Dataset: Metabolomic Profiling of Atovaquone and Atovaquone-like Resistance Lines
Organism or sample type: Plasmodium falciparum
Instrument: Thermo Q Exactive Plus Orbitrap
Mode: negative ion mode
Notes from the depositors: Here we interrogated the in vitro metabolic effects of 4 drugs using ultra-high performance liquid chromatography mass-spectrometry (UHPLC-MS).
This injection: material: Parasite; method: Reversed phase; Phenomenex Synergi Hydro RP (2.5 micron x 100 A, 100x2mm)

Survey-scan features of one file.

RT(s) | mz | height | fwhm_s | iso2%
49 | 236.992 | 1.9e5 | 6 | 15
49 | 176.981 | 9.6e4 | 6 | 38
49 | 359.015 | 8.1e4 | 6 | 15
49 | 187.010 | 7.0e4 | 6 | 16
49 | 343.037 | 4.8e4 | 4 | 29
50 | 202.026 | 2.5e5 | 6 | 6
50 | 318.995 | 6.8e4 | 7 | -
50 | 284.029 | 4.8e4 | 7 | 12
52 | 365.031 | 1.3e5 | 6 | 15
52 | 447.034 | 6.3e4 | 6 | 15
52 | 141.034 | 5.3e4 | 9 | -
53 | 169.048 | 2.2e5 | 12 | -
53 | 381.009 | 2.1e5 | 12 | -
53 | 143.021 | 1.4e5 | 11 | -
53 | 463.012 | 9.9e4 | 9 | -
53 | 545.015 | 5.5e4 | 7 | -
53 | 396.982 | 5.3e4 | 9 | -
54 | 320.997 | 2.6e5 | 6 | 7
54 | 238.994 | 1.7e5 | 6 | 9
54 | 469.029 | 1.6e5 | 6 | -
54 | 403.000 | 1.4e5 | 5 | 8
54 | 551.032 | 8.9e4 | 5 | -
54 | 291.007 | 7.2e4 | 9 | -
54 | 567.006 | 5.0e4 | 4 | -
54 | 251.051 | 4.6e4 | 9 | -
55 | 485.003 | 6.0e4 | 5 | -
55 | 373.010 | 5.2e4 | 6 | -
56 | 280.978 | 8.0e4 | 10 | -
56 | 198.975 | 7.7e4 | 12 | -
86 | 192.958 | 1.5e5 | 73 | -
153 | 116.921 | 5.3e4 | 6 | -
160 | 116.921 | 5.7e4 | 3 | -
168 | 116.921 | 4.9e4 | 4 | -
172 | 140.995 | 4.9e4 | 67 | -
187 | 116.921 | 4.5e4 | 11 | -
197 | 116.921 | 4.5e4 | 6 | -
206 | 156.998 | 5.8e4 | 188 | -
208 | 116.921 | 4.9e4 | 8 | -
208 | 140.995 | 4.4e4 | 16 | -
218 | 116.921 | 4.8e4 | 6 | -
223 | 146.046 | 6.0e4 | 22 | -
225 | 116.921 | 5.2e4 | 7 | -
231 | 116.921 | 6.3e4 | 6 | -
231 | 190.965 | 5.7e4 | 248 | -
239 | 116.921 | 4.9e4 | 4 | -
243 | 116.921 | 4.8e4 | 4 | -
247 | 116.921 | 5.1e4 | 6 | -
250 | 88.048 | 2.3e5 | 231 | -
256 | 116.921 | 4.9e4 | 6 | -
257 | 159.942 | 5.2e4 | 254 | -
260 | 116.921 | 4.9e4 | 9 | -
261 | 118.927 | 2.2e5 | 152 | -
261 | 99.926 | 5.4e4 | 79 | -
264 | 198.931 | 2.7e5 | 245 | -
264 | 192.088 | 1.6e5 | 412 | -
264 | 181.010 | 1.6e5 | 270 | -
264 | 114.056 | 1.4e5 | 277 | -
264 | 119.035 | 1.1e5 | 135 | -
264 | 183.005 | 7.7e4 | 192 | -
264 | 142.087 | 5.3e4 | 231 | -
269 | 140.995 | 5.6e4 | 111 | -
274 | 101.061 | 1.0e5 | 255 | -
274 | 87.009 | 5.6e4 | 146 | -
276 | 89.024 | 2.3e5 | 141 | -
280 | 256.846 | 5.7e4 | 191 | -
280 | 116.921 | 5.4e4 | 5 | -
286 | 116.921 | 5.6e4 | 4 | -
290 | 174.934 | 6.5e4 | 201 | -
295 | 116.921 | 5.5e4 | 6 | -
299 | 116.921 | 4.7e4 | 3 | -
300 | 118.969 | 8.3e4 | 364 | -
301 | 116.921 | 5.1e4 | 4 | -
302 | 174.887 | 9.0e4 | 239 | -
302 | 194.955 | 6.1e4 | 129 | -
303 | 192.958 | 1.8e5 | 288 | -
308 | 196.895 | 4.7e4 | 166 | -
311 | 116.921 | 4.7e4 | 6 | -
317 | 116.921 | 4.9e4 | 4 | -
319 | 116.921 | 5.0e4 | 4 | -
320 | 156.944 | 1.2e5 | 265 | -
321 | 274.918 | 1.2e5 | 252 | -
321 | 374.992 | 6.0e4 | 260 | -
321 | 123.045 | 4.9e4 | 301 | -
323 | 116.921 | 7.0e4 | 5 | -
324 | 140.995 | 4.4e4 | 22 | -
326 | 260.975 | 5.9e4 | 266 | -
329 | 116.921 | 5.6e4 | 4 | -
336 | 280.934 | 7.4e4 | 239 | -
340 | 216.854 | 1.4e5 | 234 | -
340 | 160.937 | 6.9e4 | 256 | -
340 | 275.186 | 4.6e4 | 272 | -
342 | 247.982 | 4.9e4 | 178 | -
351 | 116.921 | 5.2e4 | 5 | -
352 | 201.957 | 2.8e5 | 276 | -
352 | 207.967 | 2.2e5 | 245 | -
352 | 268.942 | 2.1e5 | 201 | -
352 | 203.972 | 9.0e4 | 225 | -
352 | 350.945 | 6.8e4 | 168 | -
357 | 116.921 | 4.5e4 | 3 | -
360 | 285.945 | 4.6e4 | 116 | -
